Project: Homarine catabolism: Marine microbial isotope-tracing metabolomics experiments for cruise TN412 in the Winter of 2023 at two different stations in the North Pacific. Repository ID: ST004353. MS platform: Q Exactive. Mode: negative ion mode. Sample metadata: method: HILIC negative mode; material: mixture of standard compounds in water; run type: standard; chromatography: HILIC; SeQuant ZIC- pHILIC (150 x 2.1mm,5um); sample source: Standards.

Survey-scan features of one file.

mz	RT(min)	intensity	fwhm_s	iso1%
365.106	10.60	1.1e5	14	-
173.984	10.60	5.9e4	12	-
238.996	10.60	4.6e4	6	-
209.975	10.61	4.0e4	8	-
293.176	10.61	3.1e4	6	-
239.140	10.63	5.1e4	8	-
174.954	10.63	3.7e4	7	-
312.037	10.66	6.0e4	5	-
173.957	10.66	5.0e4	17	-
389.130	10.66	4.4e4	12	-
106.040	10.67	1.7e5	12	-
61.027	10.67	1.0e5	26	-
162.959	10.67	7.2e4	19	-
65.013	10.67	6.7e4	13	-
220.007	10.70	7.3e4	8	-
77.006	10.72	1.1e5	13	-
284.268	10.72	6.3e4	83	-
559.200	10.73	1.5e5	7	-
293.049	10.73	1.5e5	6	-
157.011	10.73	1.1e5	11	-
307.047	10.73	6.5e4	7	-
197.004	10.73	4.4e4	5	-
141.000	10.75	1.3e5	36	-
250.037	10.75	6.0e4	7	-
189.020	10.75	5.4e4	8	-
360.116	10.75	5.2e4	9	-
188.939	10.75	4.1e4	19	-
171.102	10.75	3.0e4	12	-
338.072	10.76	5.8e4	7	-
321.045	10.76	5.3e4	7	-
331.107	10.80	5.9e4	6	-
80.011	10.80	5.4e4	23	-
61.036	10.81	9.3e4	36	-
194.939	10.81	6.1e4	18	-
61.005	10.83	4.7e4	11	-
166.957	10.83	4.6e4	10	-
263.097	10.83	4.2e4	7	-
243.046	10.84	1.3e5	10	-
87.008	10.84	6.0e4	105	-
223.028	10.86	8.0e4	7	-
239.140	10.86	5.6e4	5	-
96.969	10.86	4.0e4	9	-
371.137	10.87	8.2e4	9	-
392.160	10.87	7.0e4	7	-
129.055	10.87	5.7e4	38	-
140.071	10.87	4.9e4	7	-
293.176	10.87	4.6e4	12	-
80.916	10.87	4.0e4	16	-
172.970	10.87	3.6e4	12	-
82.960	10.87	3.5e4	29	-
163.061	10.89	1.8e5	11	-
219.045	10.89	8.8e4	9	-
146.024	10.89	4.4e4	16	-
173.957	10.89	3.9e4	8	-
135.970	10.89	3.7e4	6	-
101.060	10.90	1.9e5	172	-
61.005	10.90	5.5e4	4	-
226.961	10.90	4.3e4	14	-
124.060	10.90	3.4e4	25	-
133.032	10.90	2.7e4	8	-
88.039	10.92	1.4e5	7	-
584.231	10.92	1.0e5	8	-
364.123	10.92	6.6e4	7	-
393.132	10.92	4.5e4	5	-
386.105	10.92	3.9e4	4	-
143.071	10.92	3.9e4	9	-
342.141	10.93	2.0e5	6	-
83.024	10.93	1.7e5	8	-
109.040	10.93	1.6e5	8	-
371.149	10.93	6.6e4	7	-
365.094	10.93	5.9e4	6	-
421.194	10.95	1.8e5	9	-
444.147	10.95	4.9e4	6	-
343.112	10.96	1.1e5	6	-
222.036	10.96	1.0e5	10	-
216.019	10.96	6.0e4	5	-
663.285	10.98	1.9e5	11	25
422.166	10.98	1.1e5	7	-
450.203	10.98	6.0e4	9	-
288.008	10.98	4.4e4	7	-
141.000	10.99	1.3e5	16	-
479.238	10.99	8.4e4	6	-
232.070	11.01	1.1e5	13	-
61.027	11.01	1.0e5	30	-
261.097	11.01	1.0e5	15	-
135.970	11.01	4.9e4	5	-
501.220	11.01	4.7e4	12	-
168.077	11.02	5.4e4	13	-
301.090	11.04	7.7e4	17	-
584.162	11.05	9.3e4	12	-
323.098	11.05	8.3e4	14	-
413.080	11.05	7.8e4	11	-
423.163	11.05	6.0e4	10	-
527.091	11.05	2.9e4	6	-
689.088	11.07	3.8e4	10	-
486.158	11.09	1.7e5	14	-
711.069	11.09	6.6e4	7	-
459.139	11.09	5.7e4	14	-
146.024	11.09	4.6e4	10	-
407.902	11.09	3.7e4	10	-
388.004	11.10	6.2e4	17	-
555.128	11.10	6.2e4	10	-
148.112	11.10	5.8e4	93	-
140.071	11.10	4.4e4	18	-
105.935	11.12	3.5e4	15	-
141.000	11.15	1.1e5	4	-
171.516	11.15	6.2e4	11	-
341.109	11.15	3.5e4	8	-
80.916	11.15	3.1e4	4	-
184.007	11.16	6.7e4	66	-
406.015	11.19	6.8e4	13	-
86.024	11.21	3.2e4	5	-
206.046	11.22	8.9e4	25	-
293.176	11.24	5.2e4	20	-
95.975	11.26	1.2e5	36	-
143.071	11.26	3.9e4	12	-
156.942	11.27	2.0e5	20	-
235.953	11.27	6.0e4	36	-
151.039	11.27	4.6e4	29	-
239.140	11.27	4.6e4	8	-
250.037	11.27	4.4e4	18	-
96.976	11.29	1.6e5	50	-
156.954	11.29	5.7e4	19	-
115.003	11.29	4.2e4	13	-
180.958	11.30	8.5e4	18	-
166.957	11.30	8.5e4	20	-
91.029	11.30	6.0e4	11	-
204.913	11.30	5.5e4	20	-
414.845	11.32	4.0e4	14	-
194.939	11.33	1.4e5	20	-
100.985	11.33	1.4e5	35	-
140.965	11.33	7.3e4	22	-
78.966	11.35	3.3e4	13	-
314.886	11.37	5.2e4	19	-
222.915	11.38	1.3e5	18	-
134.972	11.38	8.9e4	18	-
146.965	11.38	5.4e4	26	-
262.907	11.38	4.6e4	15	-
116.927	11.40	1.3e5	34	-
272.019	11.40	7.0e4	21	-
246.930	11.40	4.8e4	14	-
150.937	11.40	4.1e4	12	-
122.967	11.41	1.6e5	22	-
188.939	11.41	1.6e5	20	-
234.932	11.41	6.2e4	13	-
392.864	11.41	5.6e4	16	-
664.119	11.41	3.9e4	10	-
162.959	11.43	2.0e5	20	-
228.932	11.43	1.2e5	17	-
250.948	11.43	5.6e4	16	-
294.904	11.43	4.7e4	4	-
107.049	11.43	3.6e4	6	-
134.960	11.43	3.3e4	10	-
173.957	11.44	1.2e5	28	-
328.925	11.44	1.1e5	30	-
235.121	11.44	7.6e4	93	-
232.925	11.44	7.4e4	22	-
109.040	11.44	7.0e4	6	-
339.904	11.44	5.4e4	6	-
144.975	11.44	4.5e4	20	-
80.011	11.46	6.8e4	56	-
155.946	11.46	6.3e4	24	-
82.960	11.46	5.4e4	19	-
169.098	11.47	1.0e5	33	-
74.993	11.47	9.9e4	30	-
147.029	11.47	4.3e4	17	-
141.000	11.49	1.3e5	36	-
174.954	11.49	9.9e4	20	-
61.027	11.50	9.0e4	22	-
165.040	11.50	5.9e4	22	-
212.876	11.50	5.0e4	106	-
293.176	11.52	5.4e4	5	-
96.984	11.52	4.2e4	32	-
313.051	11.54	5.2e4	6	-
208.985	11.55	7.4e4	19	-
310.997	11.55	6.1e4	12	-
61.027	11.57	9.2e4	7	-
199.170	11.57	6.6e4	20	-
335.096	11.60	1.0e5	18	-
163.999	11.61	1.6e5	18	-
91.029	11.61	1.0e5	6	-
375.078	11.61	9.5e4	13	-
229.971	11.61	7.0e4	19	-
418.001	11.61	6.8e4	9	-
353.096	11.63	2.1e5	8	-
257.034	11.63	1.9e5	12	-
273.000	11.63	6.9e4	7	-
161.045	11.63	5.7e4	47	-
190.989	11.63	4.0e4	14	-
127.013	11.63	4.0e4	5	-
109.040	11.66	2.1e5	5	-
65.013	11.66	1.0e5	9	-
61.027	11.66	8.9e4	10	-
80.916	11.66	3.6e4	6	-
126.020	11.68	7.3e4	9	-
147.029	11.68	4.9e4	6	-
157.061	11.69	1.6e5	11	-
283.629	11.69	5.2e4	22	-
124.064	11.69	4.1e4	33	-
226.957	11.69	3.8e4	6	-
